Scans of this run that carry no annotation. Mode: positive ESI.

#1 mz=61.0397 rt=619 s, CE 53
#mass/charge  Int. (%)
61.040  100
58.736  1
54.790  1

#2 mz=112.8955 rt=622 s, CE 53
#mass/charge  Int. (%)
112.896  100
72.081  29
70.090  15
59.985  12

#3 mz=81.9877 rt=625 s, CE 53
#mass/charge  Int. (%)
71.867  100
71.281  93
70.465  78
65.743  87
63.738  80
59.222  82

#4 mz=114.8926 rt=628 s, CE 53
#mass/charge  Int. (%)
114.893  100
108.363  25
99.564  24
91.953  27
83.731  25
70.065  43
62.594  23
51.527  23

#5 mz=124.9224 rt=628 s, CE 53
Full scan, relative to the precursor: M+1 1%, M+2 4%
#mass/charge  Int. (%)
104.028  67
91.950  100
71.046  60

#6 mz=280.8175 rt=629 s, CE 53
#mass/charge  Int. (%)
168.101  22
112.896  100
111.133  23
56.040  17

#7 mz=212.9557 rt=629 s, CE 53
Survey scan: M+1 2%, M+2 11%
#mass/charge  Int. (%)
193.861  73
173.019  87
91.949  94
83.563  100

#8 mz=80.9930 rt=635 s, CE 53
#mass/charge  Int. (%)
63.058  4
54.034  100
53.998  13

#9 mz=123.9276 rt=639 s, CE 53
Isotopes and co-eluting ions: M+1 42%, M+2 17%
#mass/charge  Int. (%)
91.953  30
91.949  42
77.091  100
59.068  42

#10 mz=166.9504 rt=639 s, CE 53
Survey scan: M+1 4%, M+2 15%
#mass/charge  Int. (%)
108.708  40
95.557  33
91.953  100

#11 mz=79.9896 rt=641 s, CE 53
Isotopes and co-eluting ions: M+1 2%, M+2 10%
#mass/charge  Int. (%)
75.153  87
66.318  85
64.107  94
62.547  90
60.174  100
56.892  75
54.380  95

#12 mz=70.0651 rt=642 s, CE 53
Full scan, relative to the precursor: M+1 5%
#mass/charge  Int. (%)
70.065  100
68.050  2

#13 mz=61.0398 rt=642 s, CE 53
#mass/charge  Int. (%)
61.040  100

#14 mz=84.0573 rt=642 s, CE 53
#mass/charge  Int. (%)
67.598  37
63.647  32
62.477  33
56.050  100
52.745  28

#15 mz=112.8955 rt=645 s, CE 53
#mass/charge  Int. (%)
112.896  100
97.086  44
94.930  53
72.081  98

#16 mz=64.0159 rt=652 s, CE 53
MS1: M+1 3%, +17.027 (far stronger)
#mass/charge  Int. (%)
64.019  100
59.654  37
58.084  36
54.857  38
52.046  35

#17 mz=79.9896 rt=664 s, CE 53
#mass/charge  Int. (%)
76.749  83
67.787  81
58.911  73
56.929  100
55.319  99

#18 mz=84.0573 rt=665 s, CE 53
#mass/charge  Int. (%)
67.891  20
57.978  22
56.050  100

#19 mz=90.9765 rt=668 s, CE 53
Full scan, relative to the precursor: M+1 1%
#mass/charge  Int. (%)
62.982  100
58.640  19
56.902  19
55.595  17
52.354  18

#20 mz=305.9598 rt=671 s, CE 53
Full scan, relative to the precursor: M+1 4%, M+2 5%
#mass/charge  Int. (%)
305.962  1
237.974  16
169.986  100

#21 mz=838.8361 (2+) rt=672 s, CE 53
#mass/charge  Int. (%)
1382.734  1
1314.748  2
1246.775  3
1178.785  4
1110.788  4
1042.805  4
974.815  4
906.826  4
838.840  27
770.853  31
702.865  100
634.877  20
566.890  35
498.902  6
430.914  14
362.926  5
226.952  51
158.965  76

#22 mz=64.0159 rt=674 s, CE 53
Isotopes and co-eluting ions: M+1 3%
#mass/charge  Int. (%)
61.468  100
56.461  92

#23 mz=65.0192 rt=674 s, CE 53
#mass/charge  Int. (%)
59.461  100
55.878  79

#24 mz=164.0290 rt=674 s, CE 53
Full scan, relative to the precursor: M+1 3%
#mass/charge  Int. (%)
164.030  30
120.004  42
91.950  4
77.953  3
62.982  100

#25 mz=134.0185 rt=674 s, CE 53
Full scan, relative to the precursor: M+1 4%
#mass/charge  Int. (%)
134.019  100
107.134  15
96.027  17
87.995  18
54.008  14

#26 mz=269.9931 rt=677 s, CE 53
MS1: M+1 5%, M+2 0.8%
#mass/charge  Int. (%)
202.007  2
134.019  100
90.977  2

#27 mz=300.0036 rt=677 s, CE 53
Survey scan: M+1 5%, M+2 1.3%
#mass/charge  Int. (%)
300.004  1
232.018  3
164.030  100
120.004  48
62.982  96

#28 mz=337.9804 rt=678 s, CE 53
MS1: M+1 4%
#mass/charge  Int. (%)
269.994  22
252.388  8
185.275  8
134.019  100
123.818  9
93.337  9
79.806  8

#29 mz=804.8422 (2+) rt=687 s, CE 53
#mass/charge  Int. (%)
1566.855  3
1382.750  6
1314.743  6
1247.759  5
1246.768  20
1178.790  15
1120.826  3
1111.789  5
1110.794  27
1090.608  3
1088.074  3
1042.806  22
974.813  21
907.832  3
906.830  24
852.387  3
838.842  22
770.854  23
702.866  21
634.883  12
566.888  15
498.902  12
430.915  20
362.926  15
227.956  3
226.952  100
176.041  4
158.965  74

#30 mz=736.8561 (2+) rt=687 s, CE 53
#mass/charge  Int. (%)
1472.534  3
1178.768  5
1111.789  4
1110.799  14
1042.801  13
975.825  3
974.820  20
906.827  22
838.837  26
770.853  20
707.609  3
703.866  3
702.867  22
634.880  14
574.353  3
566.889  19
498.902  15
430.915  29
396.202  2
362.927  18
295.861  3
226.975  3
226.952  100
176.041  7
158.965  97

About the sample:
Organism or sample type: Rattus norvegicus
Instrument: Thermo Q Exactive Orbitrap
Preparation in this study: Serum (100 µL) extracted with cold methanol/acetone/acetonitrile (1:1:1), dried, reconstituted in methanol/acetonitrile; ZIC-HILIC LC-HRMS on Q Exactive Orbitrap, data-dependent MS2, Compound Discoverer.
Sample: health: control (group housed); dose: 15 mg/kg/day; treatment: fluoxetine; time: 3 weeks treatment; material: serum
Data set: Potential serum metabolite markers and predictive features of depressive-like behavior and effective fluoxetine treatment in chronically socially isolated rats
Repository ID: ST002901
